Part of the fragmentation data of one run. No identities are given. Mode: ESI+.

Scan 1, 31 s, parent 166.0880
LARGE: m/z 120.081, 166.086
SMALL: m/z 121.083

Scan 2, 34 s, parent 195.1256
LARGE: m/z 89.060, 133.085, 195.123
MEDIUM: m/z 91.054, 107.048, 107.064, 126.041, 134.086, 136.929, 151.054, 153.051, 173.094, 175.045, 177.107

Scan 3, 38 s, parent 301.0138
LARGE: m/z 186.089, 221.057
MEDIUM: m/z 117.071, 126.086, 169.065, 174.048, 185.082, 187.090, 204.029, 223.056, 225.066, 241.048, 282.102, 299.143

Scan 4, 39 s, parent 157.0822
LARGE: m/z 157.084
MEDIUM: m/z 85.025, 93.021, 96.884, 97.071, 100.049, 110.073, 134.030, 139.075, 141.090, 147.055, 153.027
SMALL: m/z 110.981, 128.076

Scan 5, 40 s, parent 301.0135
LARGE: m/z 186.091, 221.059
MEDIUM: m/z 156.067, 169.060, 185.082, 187.092, 223.054, 301.013
SMALL: m/z 131.071, 153.061, 158.089, 213.077, 247.097, 284.091

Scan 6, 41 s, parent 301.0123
LARGE: m/z 186.089, 221.059, 223.056
MEDIUM: m/z 114.094, 133.085, 157.083, 170.070, 185.079, 193.053, 204.031, 222.063, 286.089, 299.142, 301.015

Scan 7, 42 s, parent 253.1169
LARGE: m/z 235.108, 253.119
MEDIUM: m/z 121.038, 123.067, 153.048, 159.059, 161.023, 177.061, 190.042, 193.052, 200.079, 214.052, 236.107, 237.124

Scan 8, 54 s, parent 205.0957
LARGE: m/z 188.069
MEDIUM: m/z 100.035, 117.067, 118.066, 132.090, 133.067, 144.083, 146.061, 147.062, 157.067, 159.093, 177.051, 178.966
SMALL: m/z 85.028

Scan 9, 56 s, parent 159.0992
LARGE: m/z 141.092
MEDIUM: m/z 97.064, 99.082, 107.086, 123.079, 129.051, 140.116, 141.038, 144.974, 159.100
SMALL: m/z 81.072, 95.046, 143.105, 144.106

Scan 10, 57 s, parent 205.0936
LARGE: m/z 188.071
MEDIUM: m/z 79.057, 111.043, 118.068, 130.067, 136.087, 144.080, 146.064, 147.068, 171.101, 172.038, 187.095, 189.069, 205.095

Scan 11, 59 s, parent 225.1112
LARGE: m/z 225.108
MEDIUM: m/z 114.089, 120.080, 126.042, 127.114, 138.097, 145.059, 149.099, 157.091, 165.126, 189.112, 190.957, 207.135, 209.156

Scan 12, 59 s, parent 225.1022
LARGE: m/z 99.046, 123.125, 143.002, 151.080, 152.085, 165.097, 167.069, 181.050, 184.036, 188.028, 189.116, 201.142, 209.127, 210.029

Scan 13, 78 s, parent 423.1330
LARGE: m/z 139.038, 223.097, 225.107, 291.087
MEDIUM: m/z 123.042, 163.041, 165.059, 169.047, 202.051, 226.111, 249.080, 292.085, 317.041, 375.124

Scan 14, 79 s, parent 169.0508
LARGE: m/z 169.048
MEDIUM: m/z 96.092, 109.028, 110.049, 111.046, 119.007, 122.060, 138.023, 141.053, 146.059, 160.052
SMALL: m/z 81.032, 87.037, 109.064

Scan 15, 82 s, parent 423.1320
LARGE: m/z 139.037, 223.094, 291.087
MEDIUM: m/z 119.046, 123.045, 140.042, 147.043, 151.039, 165.057, 207.066, 224.100, 225.108, 249.065, 292.089

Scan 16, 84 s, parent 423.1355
LARGE: m/z 223.094, 291.086
MEDIUM: m/z 123.042, 139.036, 147.042, 165.057, 207.063, 224.093, 225.110, 292.091
SMALL: m/z 205.088, 217.044, 291.051, 405.207

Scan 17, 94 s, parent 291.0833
LARGE: m/z 123.044, 139.039, 291.082
MEDIUM: m/z 111.009, 137.022, 147.044, 162.057, 165.035, 165.053, 207.062, 229.093, 235.090, 249.078, 275.126

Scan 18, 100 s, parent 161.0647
LARGE: m/z 161.065
MEDIUM: m/z 125.013, 128.057, 133.102, 143.006, 145.017, 147.078, 148.055, 151.974

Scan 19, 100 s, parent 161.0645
LARGE: m/z 161.065
MEDIUM: m/z 114.032, 125.093, 126.043, 138.044, 148.060
SMALL: m/z 100.991, 113.021, 133.047, 150.027, 153.951

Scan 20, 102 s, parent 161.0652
LARGE: m/z 161.064
MEDIUM: m/z 148.055
SMALL: m/z 97.989, 100.991, 107.084, 114.978, 123.082, 131.972, 139.051, 142.085, 147.013, 147.047, 149.058, 159.066

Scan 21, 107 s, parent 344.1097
LARGE: m/z 185.082
MEDIUM: m/z 125.061, 139.037, 153.056, 154.061, 172.064, 181.047, 185.054, 199.026, 228.997, 229.035, 239.123, 261.034, 314.172

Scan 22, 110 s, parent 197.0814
LARGE: m/z 151.038, 152.043, 182.076, 197.079
MEDIUM: m/z 93.062, 97.062, 98.062, 125.041, 125.058, 126.065, 149.059, 179.072, 180.065, 181.087

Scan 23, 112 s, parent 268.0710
LARGE: m/z 109.061, 121.056, 133.086, 136.111, 160.037, 163.037, 189.130, 191.105, 197.032, 204.139, 209.111, 249.120, 250.104, 268.074

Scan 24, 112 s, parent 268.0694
LARGE: m/z 148.067, 183.057, 185.079, 195.046, 207.047, 209.116, 219.071, 221.097, 233.138, 248.089, 249.115, 251.084, 259.078, 266.126

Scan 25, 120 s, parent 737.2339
LARGE: m/z 498.150, 498.654
MEDIUM: m/z 153.053, 185.084, 259.066, 351.090, 499.150, 517.116, 518.119, 535.134
SMALL: m/z 315.090, 408.133, 453.126, 519.125

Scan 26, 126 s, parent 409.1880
LARGE: m/z 409.188
MEDIUM: m/z 209.077, 391.197
SMALL: m/z 151.039, 183.068, 185.089, 218.104, 225.112, 241.144, 287.071, 365.144, 368.230, 392.200, 407.188

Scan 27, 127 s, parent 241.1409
LARGE: m/z 241.140
MEDIUM: m/z 109.098, 137.096, 197.124, 208.146
SMALL: m/z 133.090, 135.123, 138.091, 155.075, 187.080, 195.142, 207.134, 225.111, 234.043

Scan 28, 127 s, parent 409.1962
LARGE: m/z 409.194
MEDIUM: m/z 391.193, 392.197, 407.182
SMALL: m/z 170.077, 184.073, 199.068, 225.109, 228.176, 230.117, 241.137, 278.160, 317.165, 407.228

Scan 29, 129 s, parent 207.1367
LARGE: m/z 207.140
MEDIUM: m/z 119.100, 123.085, 125.095, 137.059, 141.026, 146.066, 149.094, 151.112, 156.144, 157.057, 159.063, 184.969, 200.087

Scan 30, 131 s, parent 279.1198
LARGE: m/z 279.122
MEDIUM: m/z 99.044, 121.069, 126.062, 147.080, 163.025, 177.105, 195.102, 201.047, 219.126, 233.073, 244.121, 248.048, 264.128

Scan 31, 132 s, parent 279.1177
LARGE: m/z 279.121
MEDIUM: m/z 95.085, 123.043, 124.085, 165.094, 180.090, 217.080, 221.079, 225.155, 235.049, 251.125, 258.065, 268.081, 269.121

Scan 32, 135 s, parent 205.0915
LARGE: m/z 205.089
MEDIUM: m/z 133.063, 145.021, 148.056, 159.100, 161.069, 163.026, 169.086, 174.069, 177.014, 182.078, 183.081, 198.993
SMALL: m/z 144.089

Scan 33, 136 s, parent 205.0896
LARGE: m/z 183.078, 205.091
MEDIUM: m/z 123.081, 142.126, 143.105, 145.040, 148.057, 161.062, 167.002, 167.072, 171.086, 181.068, 197.084
SMALL: m/z 160.058

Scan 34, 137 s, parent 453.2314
LARGE: m/z 453.231
MEDIUM: m/z 267.158, 268.166, 409.178, 435.218, 436.218, 451.206
SMALL: m/z 131.064, 251.126, 284.071, 315.095, 361.145, 410.181, 412.253

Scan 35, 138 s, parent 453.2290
LARGE: m/z 453.232
MEDIUM: m/z 127.034, 239.139, 353.087, 435.219, 451.217
SMALL: m/z 135.080, 162.997, 214.113, 225.113, 239.078, 267.157, 273.073, 331.113

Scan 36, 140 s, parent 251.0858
LARGE: m/z 158.988, 160.124, 189.058, 195.045, 203.123, 233.068, 251.088
MEDIUM: m/z 149.007, 161.056, 175.111, 185.042, 189.027, 194.046, 205.130

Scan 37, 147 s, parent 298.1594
LARGE: m/z 133.066, 279.139, 298.163
MEDIUM: m/z 91.049, 107.049, 131.046, 132.056, 193.139, 199.076, 211.071, 216.124, 237.090, 258.081, 296.157

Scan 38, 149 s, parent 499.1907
LARGE: m/z 137.059, 267.157, 497.253, 499.197
MEDIUM: m/z 156.010, 177.111, 181.053, 229.125, 251.130, 253.142, 271.096, 321.143, 327.086, 497.177

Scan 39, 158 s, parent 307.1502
LARGE: m/z 307.154
MEDIUM: m/z 109.103, 145.050, 159.053, 189.043, 194.150, 196.082, 227.025, 231.071, 233.102, 249.110, 251.074, 277.103, 289.173

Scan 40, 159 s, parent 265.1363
LARGE: m/z 93.068, 97.071, 121.102, 143.086, 145.089, 151.076, 156.098, 165.084, 205.049, 231.139, 239.094, 243.089, 247.163, 248.139

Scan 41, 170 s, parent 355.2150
LARGE: m/z 89.060, 133.086, 353.194
MEDIUM: m/z 101.058, 123.118, 139.085, 145.087, 177.111, 214.131, 239.151, 251.151, 339.197, 353.158, 355.212

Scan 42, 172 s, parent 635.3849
LARGE: m/z 89.060, 133.085, 635.390
MEDIUM: m/z 131.074, 177.111, 181.046, 219.115, 221.135, 309.190, 349.169, 351.178, 353.185, 353.214, 632.272

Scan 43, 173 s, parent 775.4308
LARGE: m/z 775.429
SMALL: m/z 89.062, 133.085, 754.457, 755.452, 756.464, 771.480, 772.489

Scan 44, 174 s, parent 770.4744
LARGE: m/z 89.060, 133.085, 753.442, 770.476
MEDIUM: m/z 177.109, 178.115, 243.080, 281.171, 407.199, 754.439
SMALL: m/z 239.003, 395.203, 755.451, 768.271

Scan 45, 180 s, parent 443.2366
LARGE: m/z 443.236
MEDIUM: m/z 89.061, 133.083, 432.245, 440.230, 440.731, 441.232
SMALL: m/z 238.138, 349.182, 361.184, 405.210, 432.742, 437.237, 441.735

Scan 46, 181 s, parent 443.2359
LARGE: m/z 443.236
MEDIUM: m/z 89.061, 440.730, 441.230
SMALL: m/z 133.086, 177.111, 189.042, 269.150, 305.154, 393.209, 432.247, 432.738, 437.233, 440.223

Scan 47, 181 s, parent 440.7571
LARGE: m/z 89.060, 133.085, 177.113, 188.104, 247.135, 361.177, 393.209, 418.224, 418.734, 432.245, 432.745, 437.234
MEDIUM: m/z 261.131, 438.243

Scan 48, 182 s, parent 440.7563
LARGE: m/z 89.060, 133.085, 177.116, 221.137, 349.181, 393.208, 418.214, 432.251, 432.743, 439.193, 439.236
MEDIUM: m/z 305.156, 361.179, 405.211

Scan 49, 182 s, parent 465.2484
LARGE: m/z 465.249
MEDIUM: m/z 89.060, 454.261, 462.240, 462.742, 463.238
SMALL: m/z 133.085, 177.111, 247.135, 393.204, 405.208, 449.241, 454.762, 455.259

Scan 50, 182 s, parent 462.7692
LARGE: m/z 89.060, 133.087, 269.146, 349.181, 437.237, 454.257, 454.764
MEDIUM: m/z 177.113, 194.105, 216.115, 217.106, 291.169, 440.224, 443.266

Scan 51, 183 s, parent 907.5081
LARGE: m/z 907.508
SMALL: m/z 133.088, 195.105, 261.126, 433.187, 469.293, 635.289, 886.536, 887.539, 903.471, 903.548, 904.525, 904.563, 905.420

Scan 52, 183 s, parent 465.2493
LARGE: m/z 465.249
MEDIUM: m/z 89.060, 133.086, 454.258, 462.241, 462.742, 463.245
SMALL: m/z 177.113, 247.135, 349.184, 393.211, 437.239, 454.759, 455.261

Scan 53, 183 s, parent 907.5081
LARGE: m/z 907.508
SMALL: m/z 133.085, 240.138, 325.113, 331.126, 403.168, 462.160, 499.190, 500.190, 501.167, 523.250, 641.283, 886.553, 903.559

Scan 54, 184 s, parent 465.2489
LARGE: m/z 465.250
MEDIUM: m/z 89.059, 133.087, 454.257, 462.240, 462.741, 463.238
SMALL: m/z 172.089, 177.112, 188.103, 349.185, 405.211, 437.240, 454.758

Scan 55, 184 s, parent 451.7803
LARGE: m/z 89.060, 133.085, 145.088, 177.113, 225.120, 393.211, 449.226
MEDIUM: m/z 101.061, 178.117, 221.136, 283.179, 437.240, 443.271, 450.242

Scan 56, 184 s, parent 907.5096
LARGE: m/z 907.507
SMALL: m/z 166.089, 193.082, 199.067, 285.134, 374.077, 437.177, 496.187, 500.194, 550.125, 573.113, 903.551, 904.576, 905.574

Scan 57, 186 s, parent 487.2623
LARGE: m/z 487.261
MEDIUM: m/z 89.059, 133.085, 476.271, 484.253, 484.755, 485.256
SMALL: m/z 144.077, 177.113, 238.126, 437.235, 454.258, 476.769, 481.261

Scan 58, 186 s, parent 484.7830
LARGE: m/z 89.060, 133.085, 177.113, 393.212, 465.279, 476.267, 476.772, 477.273
MEDIUM: m/z 251.080, 305.157, 437.236, 449.246, 462.236, 483.226

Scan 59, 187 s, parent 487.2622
LARGE: m/z 487.262
MEDIUM: m/z 89.059, 133.086, 476.271, 484.254, 484.755, 485.258
SMALL: m/z 173.079, 393.217, 405.208, 437.238, 449.231, 476.775, 485.758

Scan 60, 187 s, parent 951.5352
LARGE: m/z 951.533
SMALL: m/z 133.086, 191.153, 212.108, 332.130, 395.174, 499.320, 549.151, 622.032, 908.281, 947.562, 949.287, 949.387, 949.521

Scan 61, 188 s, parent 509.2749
LARGE: m/z 509.275
MEDIUM: m/z 89.060, 133.085, 181.049, 498.281, 506.265, 506.771, 507.265
SMALL: m/z 349.183, 393.203, 437.236, 476.269, 481.263, 498.786

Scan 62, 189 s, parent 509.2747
LARGE: m/z 506.265, 509.275
MEDIUM: m/z 89.061, 133.085, 498.284, 506.769, 507.264
SMALL: m/z 166.088, 181.052, 207.055, 269.146, 481.262, 493.261, 498.785

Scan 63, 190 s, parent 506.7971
LARGE: m/z 89.061, 133.086, 177.112, 181.050, 498.285, 498.787, 505.251
MEDIUM: m/z 131.070, 189.114, 221.135, 251.082, 277.164, 487.292, 493.260

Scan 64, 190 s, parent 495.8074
LARGE: m/z 89.059, 133.085, 151.040, 177.112, 393.210
MEDIUM: m/z 101.061, 153.057, 169.050, 297.154, 349.181, 437.237, 481.265, 487.298, 493.251

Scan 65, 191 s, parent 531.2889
LARGE: m/z 528.279, 531.288
MEDIUM: m/z 89.059, 133.085, 520.295, 520.799, 528.781, 529.281
SMALL: m/z 177.110, 225.120, 393.219, 449.242, 525.289, 529.789

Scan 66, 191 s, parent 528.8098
LARGE: m/z 89.059, 133.084, 177.115, 313.177, 393.207, 437.236, 449.240, 520.297, 520.802
MEDIUM: m/z 181.049, 261.123, 349.185, 493.268, 509.304

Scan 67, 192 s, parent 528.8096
LARGE: m/z 89.059, 133.086, 177.111, 520.298, 520.800
MEDIUM: m/z 277.097, 305.147, 437.238, 481.259, 493.263, 509.307, 517.814, 521.297, 526.294

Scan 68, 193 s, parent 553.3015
LARGE: m/z 553.300
MEDIUM: m/z 133.085, 542.313, 542.809, 550.293, 550.795, 551.294
SMALL: m/z 89.059, 177.118, 313.177, 437.238, 481.261, 537.287, 551.207

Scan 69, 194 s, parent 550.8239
LARGE: m/z 89.061, 133.085, 177.113, 525.284, 537.288, 542.310, 542.808, 543.311, 549.264
MEDIUM: m/z 87.042, 393.209, 437.234, 520.305, 531.816

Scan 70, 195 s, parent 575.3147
LARGE: m/z 575.314
MEDIUM: m/z 89.060, 133.085, 481.264, 564.324, 564.827, 572.308, 572.809, 573.330
SMALL: m/z 177.114, 191.105, 225.120, 393.211, 437.236

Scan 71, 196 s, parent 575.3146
LARGE: m/z 572.305, 575.314
MEDIUM: m/z 133.085, 564.322, 564.829, 572.809, 573.312
SMALL: m/z 89.060, 329.082, 393.207, 481.265, 525.284, 542.316, 565.332

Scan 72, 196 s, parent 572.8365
LARGE: m/z 89.061, 133.084, 177.110, 437.233, 564.329, 564.823
MEDIUM: m/z 87.043, 233.063, 265.165, 393.216, 561.852, 565.319, 569.315, 571.260

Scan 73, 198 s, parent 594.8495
LARGE: m/z 89.061, 133.085, 586.335, 586.843
MEDIUM: m/z 177.111, 184.070, 255.121, 437.237, 525.270, 581.329, 583.857, 584.359, 587.338, 593.317

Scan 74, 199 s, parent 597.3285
LARGE: m/z 597.328
MEDIUM: m/z 177.113, 586.340, 586.840, 594.317, 594.826, 595.342
SMALL: m/z 89.060, 133.087, 184.073, 188.101, 193.088, 537.287, 587.341

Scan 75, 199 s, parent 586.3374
LARGE: m/z 89.060, 133.085, 181.049, 586.335
MEDIUM: m/z 137.058, 177.113, 210.116, 225.077, 269.152, 277.144, 283.172, 291.160, 583.372, 584.293

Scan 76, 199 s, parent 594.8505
LARGE: m/z 89.060, 133.085, 161.059, 184.075, 437.247, 586.335, 586.839, 587.334, 593.329
MEDIUM: m/z 217.074, 307.115, 331.154, 575.334, 583.857

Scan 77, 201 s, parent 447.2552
LARGE: m/z 447.257
MEDIUM: m/z 429.211, 445.244
SMALL: m/z 99.045, 123.048, 133.085, 151.040, 181.040, 247.139, 319.160, 349.185, 359.143, 431.216, 445.304

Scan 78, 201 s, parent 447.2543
LARGE: m/z 447.255
MEDIUM: m/z 429.213, 445.241
SMALL: m/z 153.093, 155.071, 193.049, 204.009, 236.110, 245.148, 265.100, 273.142, 305.156, 409.158, 427.230

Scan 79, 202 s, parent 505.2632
LARGE: m/z 505.266
MEDIUM: m/z 249.145, 503.228, 503.268
SMALL: m/z 87.043, 133.101, 149.139, 203.076, 265.107, 277.144, 279.084, 305.185, 314.192, 443.258

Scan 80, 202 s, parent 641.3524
LARGE: m/z 638.849, 641.352
MEDIUM: m/z 133.087, 137.060, 151.039, 167.072, 259.085, 273.073, 295.082, 313.090, 630.877, 638.287, 638.339, 639.343

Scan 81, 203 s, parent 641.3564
LARGE: m/z 638.342, 641.356
MEDIUM: m/z 89.058, 133.089, 151.039, 167.070, 295.118, 417.159, 531.288, 630.353, 638.288, 638.861, 639.344, 639.380

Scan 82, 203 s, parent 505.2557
LARGE: m/z 505.261
MEDIUM: m/z 87.044, 95.048, 125.096, 141.069, 152.069, 179.032, 181.045, 205.090, 211.077, 241.098, 307.163, 387.269, 503.298

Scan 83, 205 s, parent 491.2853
LARGE: m/z 491.282
MEDIUM: m/z 133.083, 473.238, 483.268, 489.263
SMALL: m/z 87.037, 91.052, 202.095, 259.160, 303.129, 395.148, 445.227, 469.684, 474.246

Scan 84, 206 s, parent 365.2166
LARGE: m/z 215.129
MEDIUM: m/z 125.097, 153.089, 216.128, 249.108, 259.154, 277.155, 303.185, 347.205, 348.210, 363.174, 363.212
SMALL: m/z 139.072, 184.132

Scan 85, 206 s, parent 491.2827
LARGE: m/z 491.279
MEDIUM: m/z 133.085, 177.114, 473.242, 489.266, 489.724
SMALL: m/z 152.039, 179.085, 265.112, 378.122, 403.165, 473.170, 474.245, 488.244

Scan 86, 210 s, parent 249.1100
LARGE: m/z 249.112
MEDIUM: m/z 99.081, 105.069, 106.088, 137.085, 151.074, 161.092, 165.122, 182.004, 189.016, 211.036, 215.141, 218.108, 223.110

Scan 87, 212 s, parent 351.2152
LARGE: m/z 351.213
MEDIUM: m/z 349.199
SMALL: m/z 159.006, 167.070, 195.098, 235.087, 245.155, 264.144, 282.160, 291.121, 291.161, 315.196, 317.207, 333.211

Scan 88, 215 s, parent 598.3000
LARGE: m/z 184.074, 598.303
MEDIUM: m/z 171.068, 181.083, 185.075, 229.145, 281.097, 317.169, 337.196, 360.119, 365.163, 595.342, 596.288, 596.344

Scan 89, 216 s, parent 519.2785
LARGE: m/z 519.278
MEDIUM: m/z 517.257
SMALL: m/z 89.059, 177.113, 207.101, 243.104, 245.134, 265.146, 271.156, 279.174, 319.188, 457.247, 516.220, 517.218

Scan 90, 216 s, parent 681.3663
LARGE: m/z 681.369
MEDIUM: m/z 679.361, 679.391
SMALL: m/z 247.135, 251.075, 255.053, 339.190, 431.128, 491.291, 493.260, 508.692, 525.254, 650.281, 679.293

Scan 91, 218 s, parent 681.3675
LARGE: m/z 681.364
MEDIUM: m/z 351.211, 352.218
SMALL: m/z 152.059, 276.104, 326.187, 335.182, 348.104, 379.157, 415.114, 448.112, 677.841, 678.340, 679.339
